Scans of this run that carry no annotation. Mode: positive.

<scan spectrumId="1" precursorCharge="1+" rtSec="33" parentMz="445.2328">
<MZ>88.0637 90.0609 159.1634 171.0916 177.0434 179.0403 181.0375 199.0864 230.0919 283.0489 285.0467 287.0449 326.9484 336.0536 338.0482 340.0473 426.0335</MZ>
<relInt>9 8 5 61 56 87 12 100 42 10 27 11 5 6 9 6 6</relInt>
</scan>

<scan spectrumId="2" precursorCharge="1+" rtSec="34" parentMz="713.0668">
<MZ>88.0635 90.0608 177.0435 179.0405 181.0374 196.0673 230.0468 232.0440 234.0407 283.0494 285.0464 286.0439 287.0433 289.0402 336.0530 338.0497 340.0473 342.0439</MZ>
<relInt>9 4 87 98 21 3 6 9 4 42 100 4 62 7 18 52 48 10</relInt>
</scan>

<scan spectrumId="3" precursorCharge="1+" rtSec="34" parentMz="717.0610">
<MZ>88.0634 90.0603 177.0434 179.0405 181.0375 183.0344 232.0430 234.0409 283.0494 285.0462 287.0436 288.0413 289.0404 291.0382 338.0498 340.0474 342.0445 344.0414</MZ>
<relInt>9 8 42 100 55 5 5 7 8 57 93 3 43 6 20 44 39 10</relInt>
</scan>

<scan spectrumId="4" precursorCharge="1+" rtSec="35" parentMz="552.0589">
<MZ>88.0637 177.0436 179.0405 181.0379 283.0493 285.0467 287.0431 289.0386 336.0556 338.0493 340.0460 404.6880</MZ>
<relInt>8 100 97 21 43 84 50 7 16 42 39 5</relInt>
</scan>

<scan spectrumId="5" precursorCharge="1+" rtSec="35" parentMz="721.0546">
<MZ>88.0638 90.0607 93.0191 115.1336 177.0436 179.0406 181.0373 183.0349 198.0599 198.8400 220.8139 234.0411 238.1438 285.0472 287.0436 289.0405 291.0381 292.0043 340.0450 342.0448 344.0417 345.0029 346.0380 391.4077 560.5323 606.5519</MZ>
<relInt>16 8 6 4 17 83 100 29 4 4 6 8 4 8 84 87 29 5 30 53 48 5 16 5 5 8</relInt>
</scan>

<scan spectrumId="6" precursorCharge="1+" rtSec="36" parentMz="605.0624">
<MZ>88.0635 177.0435 179.0406 181.0370 228.8908 232.0430 283.0495 285.0465 287.0431 336.0534 338.0502 340.0477 342.0464 391.0555 393.0502 444.0532 446.0548 447.3504 462.0905 464.3688</MZ>
<relInt>13 100 97 5 4 6 58 97 39 34 81 27 6 6 7 4 6 5 4 5</relInt>
</scan>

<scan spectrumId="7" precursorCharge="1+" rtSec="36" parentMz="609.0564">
<MZ>88.0637 91.0577 91.9249 128.1308 130.9301 171.9217 177.0435 179.0401 181.0382 208.0831 285.0461 287.0428 289.0406 291.0388 338.0497 340.0472 342.0433 435.5219 462.5057 548.7668</MZ>
<relInt>7 6 7 6 5 6 38 100 46 6 38 58 27 7 29 47 32 7 6 7</relInt>
</scan>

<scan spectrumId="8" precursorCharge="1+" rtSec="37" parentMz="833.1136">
<MZ>91.0575 114.9030 117.0543 127.0502 149.0460 167.0553 190.2269 221.0848 225.0435 239.0951 240.0967 243.0976 244.1001 245.0771 260.1245 279.1198 285.0099 285.0452 286.0107 299.0617 300.0615 303.0216 336.0541 338.0498 340.0469 344.9765 345.9744 355.0709 356.0705 357.0685 359.0278 360.0290 418.9947 541.1456 713.0755 715.0562</MZ>
<relInt>53 4 4 32 5 25 4 4 16 37 8 100 4 5 15 5 26 5 7 64 21 4 5 4 6 6 5 44 36 6 14 5 5 4 5 5</relInt>
</scan>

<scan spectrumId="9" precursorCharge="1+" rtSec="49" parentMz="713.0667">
<MZ>88.0635 90.0605 177.0433 179.0404 181.0375 230.0461 232.0435 283.0492 285.0463 287.0433 289.0402 336.0527 338.0495 340.0473 342.0439</MZ>
<relInt>12 4 78 90 23 4 7 41 100 62 8 13 48 40 9</relInt>
</scan>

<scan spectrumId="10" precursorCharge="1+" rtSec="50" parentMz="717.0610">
<MZ>88.0637 90.0607 177.0434 179.0405 181.0375 183.0343 232.0433 283.0500 285.0463 287.0433 289.0405 291.0382 338.0502 340.0471 342.0440 344.0408</MZ>
<relInt>11 9 35 100 52 9 4 8 63 94 47 6 19 50 46 10</relInt>
</scan>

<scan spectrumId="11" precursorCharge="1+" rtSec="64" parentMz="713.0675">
<MZ>88.0635 90.0606 177.0435 179.0406 181.0376 230.0473 232.0438 283.0494 285.0464 287.0437 289.0416 336.0532 338.0496 340.0474 342.0440</MZ>
<relInt>12 5 88 97 21 4 12 43 100 60 8 16 50 46 9</relInt>
</scan>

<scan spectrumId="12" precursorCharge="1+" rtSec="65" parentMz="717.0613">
<MZ>88.0638 90.0607 177.0435 179.0406 181.0376 183.0350 232.0436 234.0419 283.0500 285.0466 287.0435 289.0405 291.0381 338.0504 340.0479 342.0446 344.0418</MZ>
<relInt>9 10 40 99 55 9 7 6 6 59 100 34 7 20 46 37 10</relInt>
</scan>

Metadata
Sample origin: Homo sapiens
Acquired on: Q Exactive
This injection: clinical group: cystic fibrosis; method: HILIC positive DDA Q Exactive; extract: methanol, then water/methanol 4:1; aspergillus reads: present; treatment: tobramycin; material: sputum
Dataset: HILIC LC-MS/MS of sputum from CF patients treated with tobramycin
Repository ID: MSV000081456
